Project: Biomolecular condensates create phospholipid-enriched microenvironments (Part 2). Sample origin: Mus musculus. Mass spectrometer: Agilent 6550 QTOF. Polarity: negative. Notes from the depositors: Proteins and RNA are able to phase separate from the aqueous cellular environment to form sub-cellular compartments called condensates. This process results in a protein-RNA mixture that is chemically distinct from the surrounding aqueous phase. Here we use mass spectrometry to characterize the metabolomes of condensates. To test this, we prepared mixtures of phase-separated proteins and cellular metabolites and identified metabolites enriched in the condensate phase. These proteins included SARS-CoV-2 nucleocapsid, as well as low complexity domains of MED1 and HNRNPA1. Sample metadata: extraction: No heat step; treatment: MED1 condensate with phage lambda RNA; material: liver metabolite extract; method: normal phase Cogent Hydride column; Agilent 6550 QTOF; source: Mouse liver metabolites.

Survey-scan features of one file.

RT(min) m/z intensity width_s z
4.37 294.984 2.8e4 28 -
4.38 383.101 2.8e4 13 -
4.40 118.991 4.5e4 117 -
4.40 165.019 2.5e4 5 -
4.43 326.992 2.4e4 21 -
4.46 192.991 2.7e4 30 -
4.55 215.066 2.8e4 23 -
4.55 282.085 2.3e4 7 -
4.63 244.988 2.8e4 53 -
4.65 289.284 4.8e4 12 -
4.68 220.989 3.2e4 66 -
4.70 165.020 2.5e4 33 -
4.76 195.906 3.7e4 58 -
4.78 255.233 4.3e4 74 -
4.78 114.934 3.6e4 58 -
4.78 283.264 3.1e4 38 -
4.78 294.890 2.6e4 12 -
4.79 252.998 2.5e4 21 -
4.79 468.991 2.5e4 18 -
4.84 134.895 2.8e4 41 -
4.86 293.892 3.5e4 33 -
4.91 309.040 2.9e4 14 -
5.03 143.083 3.4e4 66 -
5.06 123.545 3.6e4 62 -
5.11 196.055 3.3e4 22 -
5.16 616.105 3.0e4 15 -
5.22 220.989 3.3e4 47 -
5.41 333.038 4.6e4 127 -
5.42 146.041 4.6e4 68 -
5.94 622.132 3.1e4 41 -
5.95 130.993 2.8e4 7 -
6.10 168.989 2.9e4 11 -
6.30 289.608 2.8e4 6 -
6.42 458.120 2.9e4 4 -
6.43 622.133 2.6e4 18 -
6.52 305.044 3.7e4 9 -
6.66 126.004 3.6e4 6 -
6.66 1041.170 3.5e4 7 -
6.68 405.027 3.4e4 15 -
7.29 405.027 4.3e4 32 -
